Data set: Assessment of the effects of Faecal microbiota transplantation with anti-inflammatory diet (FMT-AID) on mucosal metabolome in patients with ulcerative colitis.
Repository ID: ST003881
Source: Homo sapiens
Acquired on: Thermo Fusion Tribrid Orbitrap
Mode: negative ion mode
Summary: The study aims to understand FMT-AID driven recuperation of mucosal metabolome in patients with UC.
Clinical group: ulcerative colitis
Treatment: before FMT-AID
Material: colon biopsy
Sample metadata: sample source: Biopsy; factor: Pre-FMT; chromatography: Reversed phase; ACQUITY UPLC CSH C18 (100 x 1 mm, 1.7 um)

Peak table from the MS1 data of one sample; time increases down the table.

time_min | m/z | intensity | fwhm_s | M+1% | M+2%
1.97 | 146.983 | 7.9e3 | 14 | - | -
1.97 | 169.834 | 6.7e3 | 11 | - | -
1.97 | 136.894 | 6.3e3 | 14 | - | -
2.00 | 257.993 | 6.0e4 | 18 | - | -
2.00 | 185.875 | 5.9e4 | 11 | - | -
2.00 | 222.811 | 5.8e4 | 9 | - | -
2.00 | 265.851 | 5.1e4 | 27 | - | -
2.00 | 219.845 | 5.0e4 | 14 | - | -
2.00 | 272.958 | 3.7e4 | 18 | - | -
2.00 | 221.843 | 3.4e4 | 14 | - | -
2.00 | 267.848 | 3.3e4 | 30 | - | -
2.00 | 128.038 | 3.0e4 | 12 | - | -
2.00 | 253.827 | 3.0e4 | 11 | - | -
2.00 | 258.819 | 2.8e4 | 9 | - | -
2.00 | 275.880 | 2.7e4 | 32 | - | -
2.00 | 256.822 | 2.7e4 | 11 | - | -
2.00 | 231.881 | 2.6e4 | 12 | - | -
2.00 | 277.842 | 2.5e4 | 7 | - | -
2.00 | 233.878 | 2.1e4 | 9 | - | -
2.00 | 229.882 | 2.0e4 | 7 | - | -
2.00 | 261.813 | 2.0e4 | 11 | - | -
2.00 | 213.013 | 2.0e4 | 21 | - | -
2.00 | 348.888 | 1.9e4 | 12 | - | -
2.00 | 227.961 | 1.8e4 | 25 | - | -
2.00 | 184.879 | 1.4e4 | 9 | - | -
2.00 | 350.885 | 1.4e4 | 11 | - | -
2.00 | 310.102 | 1.1e4 | 20 | - | -
2.00 | 408.068 | 1.1e4 | 30 | - | -
2.00 | 322.940 | 9.8e3 | 9 | - | -
2.00 | 341.850 | 9.8e3 | 7 | - | -
2.00 | 300.903 | 9.4e3 | 12 | - | -
2.03 | 278.829 | 4.8e4 | 7 | - | -
2.03 | 228.846 | 3.7e4 | 9 | - | -
2.03 | 280.826 | 3.6e4 | 7 | - | -
2.03 | 244.858 | 3.6e4 | 9 | - | -
2.03 | 263.853 | 3.2e4 | 9 | - | -
2.03 | 301.826 | 2.9e4 | 7 | - | -
2.03 | 299.829 | 2.8e4 | 11 | - | -
2.03 | 275.845 | 2.8e4 | 9 | - | -
2.03 | 230.843 | 2.8e4 | 7 | - | -
2.03 | 119.947 | 2.6e4 | 37 | - | -
2.03 | 315.833 | 2.2e4 | 9 | - | -
2.03 | 277.861 | 2.1e4 | 11 | - | -
2.03 | 203.019 | 2.0e4 | 20 | - | -
2.03 | 229.874 | 2.0e4 | 34 | - | -
2.03 | 279.858 | 1.7e4 | 7 | - | -
2.03 | 232.915 | 1.6e4 | 32 | - | -
2.03 | 317.831 | 1.5e4 | 11 | - | -
2.03 | 208.985 | 1.3e4 | 32 | - | -
2.03 | 163.897 | 1.2e4 | 11 | - | -
2.03 | 274.973 | 9.9e3 | 60 | - | -
2.03 | 367.928 | 9.9e3 | 7 | - | -
2.03 | 245.947 | 9.2e3 | 30 | - | -
2.03 | 405.901 | 9.0e3 | 7 | - | -
2.06 | 244.046 | 2.6e4 | 23 | - | -
2.06 | 271.057 | 2.1e4 | 32 | - | -
2.06 | 176.875 | 1.4e4 | 12 | - | -
2.06 | 140.994 | 1.4e4 | 9 | - | -
2.06 | 325.981 | 1.4e4 | 32 | - | -
2.06 | 308.054 | 1.1e4 | 12 | - | -
2.06 | 238.025 | 9.6e3 | 12 | - | -
2.06 | 213.002 | 9.2e3 | 34 | - | -
2.06 | 383.114 | 6.2e3 | 12 | - | -
2.09 | 90.994 | 3.4e4 | 18 | - | -
2.09 | 136.892 | 3.0e4 | 11 | - | -
2.09 | 172.962 | 2.4e4 | 12 | - | -
2.09 | 145.014 | 1.8e4 | 92 | - | -
2.09 | 264.010 | 1.7e4 | 32 | - | -
2.09 | 174.978 | 1.5e4 | 14 | - | -
2.09 | 358.047 | 1.3e4 | 25 | - | -
2.09 | 268.044 | 1.1e4 | 16 | - | -
2.09 | 287.942 | 1.0e4 | 25 | - | -
2.09 | 90.996 | 7.6e3 | 28 | - | -
2.09 | 177.021 | 6.4e3 | 11 | - | -
2.12 | 275.018 | 7.8e4 | 103 | - | -
2.12 | 242.007 | 6.5e4 | 12 | - | -
2.12 | 237.995 | 3.0e4 | 11 | - | -
2.12 | 204.942 | 3.0e4 | 83 | - | -
2.12 | 375.026 | 2.6e4 | 14 | - | -
2.12 | 259.007 | 1.6e4 | 25 | - | -
2.12 | 212.981 | 1.6e4 | 21 | - | -
2.12 | 406.105 | 1.5e4 | 11 | - | -
2.12 | 267.025 | 1.5e4 | 18 | - | -
2.12 | 284.026 | 1.3e4 | 39 | - | -
2.12 | 189.021 | 1.0e4 | 105 | - | -
2.12 | 357.924 | 8.8e3 | 67 | - | -
2.15 | 275.010 | 5.5e4 | 41 | - | -
2.15 | 199.981 | 1.4e4 | 30 | - | -
2.15 | 221.078 | 1.3e4 | 12 | - | -
2.15 | 448.077 | 1.1e4 | 55 | - | -
2.15 | 216.945 | 1.1e4 | 9 | - | -
2.15 | 201.997 | 1.1e4 | 11 | - | -
2.15 | 214.996 | 1.0e4 | 9 | - | -
2.15 | 260.045 | 9.5e3 | 7 | - | -
2.15 | 236.969 | 8.6e3 | 9 | - | -
2.15 | 161.026 | 6.8e3 | 25 | - | -
2.15 | 234.963 | 6.5e3 | 11 | - | -
2.18 | 182.991 | 9.8e4 | 25 | - | -
2.18 | 73.029 | 8.0e4 | 16 | - | -
2.18 | 91.013 | 3.3e4 | 20 | - | -
2.18 | 244.962 | 2.6e4 | 30 | - | -
2.18 | 264.137 | 2.0e4 | 18 | - | -
2.18 | 238.913 | 1.7e4 | 23 | - | -
2.18 | 170.046 | 1.4e4 | 394 | - | -
2.18 | 231.015 | 1.4e4 | 14 | - | -
2.18 | 203.946 | 1.3e4 | 34 | - | -
2.18 | 268.959 | 1.0e4 | 9 | - | -
2.18 | 158.014 | 8.7e3 | 53 | - | -
2.18 | 148.962 | 8.2e3 | 57 | - | -
2.18 | 325.033 | 6.2e3 | 11 | - | -
2.18 | 115.006 | 6.2e3 | 7 | - | -
2.18 | 101.005 | 6.2e3 | 14 | - | -
2.20 | 71.014 | 7.9e4 | 28 | - | -
2.20 | 361.089 | 6.2e4 | 12 | - | -
2.20 | 185.007 | 5.2e4 | 14 | - | -
2.20 | 247.094 | 2.3e4 | 18 | - | -
2.20 | 161.009 | 2.2e4 | 21 | - | -
2.20 | 200.972 | 2.1e4 | 14 | - | -
2.20 | 206.989 | 1.9e4 | 14 | - | -
2.20 | 261.942 | 1.9e4 | 21 | - | -
2.20 | 250.979 | 1.7e4 | 25 | - | -
2.20 | 155.010 | 1.4e4 | 51 | - | -
2.20 | 255.012 | 1.1e4 | 9 | - | -
2.20 | 117.022 | 1.0e4 | 9 | - | -
2.20 | 280.989 | 1.0e4 | 20 | - | -
2.20 | 277.937 | 9.9e3 | 20 | - | -
2.20 | 291.035 | 9.8e3 | 9 | - | -
2.20 | 234.953 | 7.1e3 | 14 | - | -
2.20 | 450.035 | 5.9e3 | 25 | - | -
2.20 | 85.029 | 5.8e3 | 25 | - | -
2.23 | 188.056 | 6.8e4 | 16 | - | -
2.23 | 151.030 | 2.2e4 | 14 | - | -
2.23 | 312.949 | 1.2e4 | 27 | - | -
2.23 | 269.053 | 1.2e4 | 11 | - | -
2.23 | 449.026 | 1.1e4 | 53 | - | -
2.23 | 160.939 | 1.0e4 | 110 | - | -
2.23 | 248.910 | 8.2e3 | 20 | - | -
2.23 | 125.036 | 6.9e3 | 20 | - | -
2.23 | 347.059 | 6.8e3 | 16 | - | -
2.26 | 152.023 | 4.2e4 | 12 | - | -
2.26 | 250.952 | 3.2e4 | 14 | - | -
2.26 | 280.984 | 2.9e4 | 14 | - | -
2.26 | 249.003 | 2.2e4 | 14 | - | -
2.26 | 151.029 | 2.1e4 | 21 | - | -
2.26 | 303.060 | 1.9e4 | 9 | - | -
2.26 | 146.923 | 1.9e4 | 41 | - | -
2.26 | 287.001 | 1.8e4 | 12 | - | -
2.26 | 305.932 | 1.7e4 | 30 | - | -
2.26 | 108.020 | 1.7e4 | 14 | - | -
2.26 | 289.019 | 1.5e4 | 11 | - | -
2.26 | 267.037 | 1.3e4 | 11 | - | -
2.26 | 302.051 | 1.2e4 | 16 | - | -
2.26 | 270.985 | 1.0e4 | 9 | - | -
2.26 | 270.976 | 1.0e4 | 9 | - | -
2.26 | 266.028 | 9.3e3 | 23 | - | -
2.26 | 112.023 | 7.8e3 | 32 | - | -
2.29 | 395.096 | 5.4e4 | 16 | 17 | -
2.29 | 280.069 | 3.1e4 | 20 | - | -
2.29 | 236.004 | 2.1e4 | 16 | - | -
2.29 | 151.006 | 1.5e4 | 11 | - | -
2.29 | 204.034 | 1.5e4 | 28 | - | -
2.29 | 151.047 | 1.3e4 | 7 | - | -
2.29 | 112.004 | 6.8e3 | 18 | - | -
2.29 | 237.930 | 6.2e3 | 18 | - | -
2.32 | 88.004 | 1.2e4 | 458 | - | -
2.32 | 114.990 | 1.0e4 | 105 | - | -
2.35 | 147.066 | 1.5e4 | 30 | - | -
2.35 | 196.985 | 1.5e4 | 20 | - | -
2.35 | 448.086 | 8.1e3 | 39 | - | -
2.35 | 468.045 | 7.2e3 | 20 | - | -
2.35 | 322.940 | 7.1e3 | 11 | - | -
2.38 | 158.893 | 7.4e3 | 14 | - | -
2.38 | 172.061 | 6.2e3 | 9 | - | -
2.41 | 148.007 | 2.1e4 | 23 | - | -
2.41 | 171.027 | 2.1e4 | 16 | - | -
2.41 | 370.996 | 1.1e4 | 25 | - | -
2.41 | 300.026 | 1.1e4 | 20 | - | -
2.41 | 161.894 | 6.6e3 | 16 | - | -
2.41 | 75.010 | 6.4e3 | 11 | - | -
2.44 | 175.025 | 3.9e4 | 14 | - | -
2.44 | 90.995 | 2.8e4 | 11 | - | -
2.44 | 383.123 | 1.7e4 | 12 | - | -
2.44 | 118.998 | 1.2e4 | 101 | - | -
2.44 | 378.012 | 1.2e4 | 20 | - | -
2.44 | 89.034 | 1.1e4 | 11 | - | -
2.44 | 480.067 | 1.0e4 | 62 | - | -
2.44 | 196.061 | 6.4e3 | 12 | - | -
2.47 | 180.067 | 7.9e4 | 28 | - | -
2.47 | 418.097 | 5.7e4 | 55 | - | -
2.47 | 316.042 | 3.4e4 | 27 | - | -
2.47 | 310.025 | 3.0e4 | 27 | - | -
2.47 | 324.989 | 1.7e4 | 21 | - | -
2.47 | 175.061 | 1.2e4 | 43 | - | -
2.47 | 360.099 | 7.9e3 | 14 | - | -
2.47 | 297.119 | 6.5e3 | 11 | - | -
2.50 | 359.073 | 1.0e5 | 30 | 14 | -
2.50 | 88.040 | 4.6e4 | 18 | - | -
2.50 | 198.038 | 3.6e4 | 14 | - | -
2.50 | 594.179 | 1.8e4 | 20 | - | -
2.50 | 140.035 | 1.6e4 | 129 | - | -
2.50 | 424.136 | 1.2e4 | 9 | - | -
2.50 | 260.009 | 1.0e4 | 16 | - | -
2.50 | 456.084 | 9.9e3 | 25 | - | -
2.50 | 342.997 | 9.0e3 | 37 | - | -
2.50 | 306.068 | 7.7e3 | 12 | - | -
2.53 | 374.121 | 9.9e4 | 11 | 19 | -
2.53 | 90.994 | 4.1e4 | 21 | - | -
2.53 | 191.946 | 3.0e4 | 50 | - | -
2.53 | 554.124 | 2.7e4 | 20 | - | -
2.53 | 110.025 | 2.5e4 | 30 | - | -
2.53 | 269.059 | 2.5e4 | 16 | - | -
2.53 | 243.054 | 1.9e4 | 21 | - | -
2.53 | 342.988 | 1.9e4 | 21 | - | -
2.53 | 373.020 | 1.7e4 | 18 | - | -
2.53 | 289.076 | 1.5e4 | 20 | - | -
2.53 | 307.055 | 1.4e4 | 27 | - | -
2.53 | 89.015 | 1.4e4 | 35 | - | -
2.53 | 299.135 | 1.2e4 | 23 | - | -
2.53 | 333.058 | 1.1e4 | 16 | - | -
2.53 | 281.043 | 9.6e3 | 16 | - | -
2.53 | 309.109 | 9.1e3 | 9 | - | -
2.53 | 327.997 | 8.5e3 | 23 | - | -
2.53 | 116.914 | 8.1e3 | 119 | - | -
2.53 | 199.098 | 6.7e3 | 57 | - | -
2.53 | 409.027 | 5.9e3 | 9 | - | -
2.53 | 90.773 | 5.8e3 | 16 | - | -
2.53 | 385.990 | 5.6e3 | 9 | - | -
2.56 | 333.094 | 9.9e4 | 20 | 13 | -
2.56 | 341.039 | 9.8e4 | 18 | - | -
2.56 | 319.078 | 9.1e4 | 18 | 13 | -
2.56 | 88.988 | 7.5e4 | 110 | - | -
2.56 | 173.539 | 3.5e4 | 7 | - | -
2.56 | 290.065 | 3.1e4 | 16 | - | -
2.56 | 200.056 | 2.8e4 | 20 | - | -
2.56 | 473.074 | 2.7e4 | 20 | - | -
2.56 | 244.060 | 2.7e4 | 20 | - | -
2.56 | 455.972 | 2.4e4 | 18 | - | -
2.56 | 325.044 | 2.2e4 | 16 | - | -
2.56 | 437.967 | 2.0e4 | 18 | - | -
2.56 | 197.032 | 1.7e4 | 71 | - | -
2.56 | 331.079 | 1.5e4 | 21 | - | -
2.56 | 333.032 | 1.4e4 | 16 | - | -
2.56 | 591.110 | 1.4e4 | 18 | - | -
2.56 | 540.043 | 1.1e4 | 7 | - | -
2.56 | 377.956 | 1.0e4 | 18 | - | -
2.56 | 350.995 | 9.0e3 | 9 | - | -
2.56 | 419.026 | 8.8e3 | 9 | - | -
2.56 | 392.077 | 8.6e3 | 14 | - | -
2.56 | 72.267 | 8.3e3 | 12 | - | -
2.56 | 330.061 | 7.6e3 | 36 | - | -
2.56 | 541.061 | 7.4e3 | 11 | - | -
2.56 | 441.008 | 7.2e3 | 12 | - | -
2.56 | 327.024 | 6.6e3 | 11 | - | -
2.56 | 369.008 | 6.4e3 | 12 | - | -
2.56 | 75.001 | 6.4e3 | 30 | - | -
2.56 | 259.057 | 6.3e3 | 9 | - | -
2.59 | 379.037 | 9.3e4 | 14 | 12 | -
2.59 | 357.055 | 9.3e4 | 16 | 12 | -
2.59 | 289.059 | 3.0e4 | 12 | - | -
2.59 | 243.055 | 2.6e4 | 20 | - | -
2.59 | 243.057 | 1.7e4 | 12 | - | -
2.59 | 196.985 | 1.5e4 | 35 | - | -
2.59 | 361.998 | 1.1e4 | 18 | - | -
2.59 | 103.920 | 6.0e3 | 21 | - | -
2.59 | 90.996 | 5.8e3 | 16 | - | -
2.62 | 289.124 | 1.6e4 | 12 | - | -
2.65 | 164.957 | 5.6e4 | 78 | - | -
2.65 | 130.087 | 3.0e4 | 60 | - | -
2.65 | 276.018 | 1.9e4 | 27 | - | -
2.65 | 278.018 | 1.9e4 | 41 | - | -
2.65 | 89.034 | 1.4e4 | 30 | - | -
2.65 | 370.998 | 1.4e4 | 14 | - | -
2.65 | 243.105 | 1.1e4 | 27 | - | -
2.65 | 260.045 | 1.0e4 | 21 | - | -
2.65 | 326.972 | 9.9e3 | 39 | - | -
2.65 | 116.943 | 8.8e3 | 67 | - | -
2.65 | 231.020 | 7.1e3 | 16 | - | -
2.65 | 280.014 | 6.1e3 | 25 | - | -
2.68 | 321.015 | 4.4e4 | 44 | - | -
2.68 | 129.976 | 4.0e4 | 64 | - | -
2.68 | 389.003 | 1.9e4 | 27 | - | -
2.68 | 324.993 | 1.2e4 | 12 | - | -
2.68 | 106.023 | 6.3e3 | 16 | - | -
2.71 | 166.015 | 4.6e4 | 112 | - | -
2.71 | 157.901 | 3.4e4 | 53 | - | -
2.71 | 226.928 | 1.8e4 | 76 | - | -
2.71 | 259.934 | 9.1e3 | 51 | - | -
2.71 | 119.947 | 9.0e3 | 50 | - | -
2.74 | 146.966 | 8.6e4 | 34 | - | -
2.74 | 138.987 | 1.6e4 | 37 | - | -
2.74 | 422.088 | 1.1e4 | 43 | - | -
2.74 | 486.084 | 8.2e3 | 57 | - | -
2.74 | 248.910 | 7.8e3 | 27 | - | -
2.74 | 110.976 | 6.7e3 | 20 | - | -
2.74 | 200.933 | 6.1e3 | 23 | - | -
2.74 | 226.966 | 5.5e3 | 30 | - | -
2.77 | 105.017 | 2.8e4 | 66 | - | -
2.77 | 419.101 | 1.0e4 | 57 | - | -
2.77 | 296.984 | 9.7e3 | 48 | - | -
2.77 | 234.977 | 8.3e3 | 76 | - | -
2.77 | 252.916 | 8.1e3 | 57 | - | -
2.77 | 415.027 | 7.2e3 | 41 | - | -
2.77 | 286.970 | 6.5e3 | 27 | - | -
2.77 | 127.004 | 6.2e3 | 25 | - | -
2.80 | 91.013 | 3.5e4 | 11 | - | -
2.80 | 186.904 | 2.2e4 | 30 | - | -
2.80 | 232.945 | 1.5e4 | 75 | - | -
2.80 | 148.919 | 1.1e4 | 94 | - | -
2.80 | 219.931 | 1.1e4 | 103 | - | -
2.80 | 176.952 | 8.3e3 | 20 | - | -
2.80 | 150.026 | 8.3e3 | 50 | - | -
2.80 | 123.946 | 8.3e3 | 80 | - | -
2.80 | 202.916 | 7.4e3 | 14 | - | -
2.83 | 72.993 | 5.1e4 | 114 | - | -
2.83 | 174.023 | 3.3e4 | 18 | - | -
2.83 | 142.914 | 1.5e4 | 28 | - | -
2.83 | 163.941 | 1.4e4 | 96 | - | -
2.83 | 104.021 | 1.4e4 | 62 | - | -
2.83 | 232.915 | 1.0e4 | 62 | - | -
2.83 | 88.012 | 9.8e3 | 353 | - | -
2.83 | 235.945 | 9.4e3 | 12 | - | -
2.83 | 162.934 | 9.4e3 | 64 | - | -
2.83 | 161.894 | 8.2e3 | 46 | - | -
2.83 | 309.870 | 8.0e3 | 41 | - | -
2.83 | 326.904 | 8.0e3 | 25 | - | -
2.83 | 196.885 | 6.2e3 | 48 | - | -
2.86 | 369.022 | 3.3e4 | 66 | - | -
2.86 | 146.938 | 3.0e4 | 73 | - | -
2.86 | 242.011 | 2.9e4 | 20 | - | -
2.86 | 205.936 | 2.2e4 | 76 | - | -
2.86 | 281.950 | 1.3e4 | 18 | - | -
2.86 | 291.865 | 1.3e4 | 44 | - | -
2.86 | 155.874 | 1.2e4 | 21 | - | -
2.86 | 159.894 | 1.1e4 | 133 | - | -
2.86 | 369.861 | 1.0e4 | 39 | - | -
2.86 | 440.889 | 1.0e4 | 35 | - | -
2.86 | 251.938 | 8.4e3 | 69 | - | -
2.86 | 403.879 | 7.6e3 | 32 | - | -
2.86 | 102.949 | 6.8e3 | 35 | - | -
2.86 | 130.033 | 6.5e3 | 12 | - | -
2.89 | 179.936 | 2.3e4 | 60 | - | -
2.89 | 186.929 | 2.1e4 | 46 | - | -
2.89 | 133.050 | 1.3e4 | 50 | - | -
2.89 | 285.073 | 1.3e4 | 28 | - | -
2.89 | 325.066 | 1.1e4 | 23 | - | -
2.89 | 143.935 | 7.9e3 | 62 | - | -
2.89 | 188.888 | 7.0e3 | 75 | - | -
2.89 | 142.929 | 6.9e3 | 69 | - | -
2.89 | 201.906 | 5.9e3 | 20 | - | -
2.91 | 190.928 | 7.1e4 | 80 | - | -
2.91 | 303.084 | 6.6e4 | 30 | 14 | -
2.91 | 233.931 | 3.5e4 | 110 | - | -
2.91 | 173.007 | 2.2e4 | 78 | - | -
2.91 | 316.948 | 1.9e4 | 39 | - | -
2.91 | 204.967 | 1.8e4 | 82 | - | -
2.91 | 375.878 | 1.1e4 | 41 | - | -
2.91 | 176.960 | 1.0e4 | 106 | - | -
2.91 | 165.040 | 1.0e4 | 67 | - | -
2.91 | 142.953 | 1.0e4 | 21 | - | -
2.91 | 102.933 | 9.4e3 | 14 | - | -
2.91 | 143.933 | 9.3e3 | 60 | - | -
2.91 | 208.932 | 9.2e3 | 89 | - | -
2.91 | 238.997 | 9.0e3 | 41 | - | -
2.91 | 170.941 | 8.6e3 | 50 | - | -
2.91 | 421.884 | 7.9e3 | 28 | - | -
2.91 | 437.010 | 7.8e3 | 39 | - | -
2.91 | 126.905 | 7.2e3 | 21 | - | -
2.91 | 132.868 | 6.8e3 | 11 | - | -
2.91 | 384.936 | 6.3e3 | 12 | - | -
2.91 | 286.105 | 6.0e3 | 12 | - | -
2.91 | 187.942 | 6.0e3 | 28 | - | -
2.94 | 192.929 | 5.1e4 | 50 | - | -
2.94 | 335.891 | 4.6e4 | 73 | - | -
2.94 | 303.914 | 4.2e4 | 46 | - | -
2.94 | 171.027 | 3.6e4 | 12 | - | -
2.94 | 184.916 | 2.8e4 | 80 | - | -
2.94 | 173.926 | 2.5e4 | 106 | - | -
2.94 | 365.884 | 2.4e4 | 46 | - | -
2.94 | 378.919 | 2.4e4 | 37 | - | -
2.94 | 184.986 | 2.1e4 | 131 | - | -
2.94 | 325.072 | 2.1e4 | 20 | - | -
2.94 | 246.887 | 2.0e4 | 82 | - | -
2.94 | 260.916 | 1.5e4 | 44 | - | -
2.94 | 248.900 | 1.5e4 | 69 | - | -
2.94 | 258.916 | 1.4e4 | 55 | - | -
2.94 | 208.935 | 1.2e4 | 48 | - | -
2.94 | 248.919 | 1.1e4 | 66 | - | -
2.94 | 313.092 | 1.0e4 | 21 | - | -
2.94 | 203.936 | 9.5e3 | 75 | - | -
2.94 | 376.086 | 8.2e3 | 73 | - | -
2.94 | 318.077 | 7.4e3 | 12 | - | -
2.94 | 370.137 | 6.8e3 | 9 | - | -
2.94 | 208.917 | 6.2e3 | 23 | - | -
2.97 | 198.936 | 5.9e4 | 110 | - | -
2.97 | 248.961 | 4.9e4 | 57 | - | -
2.97 | 91.013 | 3.4e4 | 9 | - | -
2.97 | 161.936 | 3.4e4 | 112 | - | -
2.97 | 226.918 | 3.1e4 | 78 | - | -
2.97 | 371.901 | 2.5e4 | 39 | - | -
2.97 | 194.924 | 2.1e4 | 50 | - | -
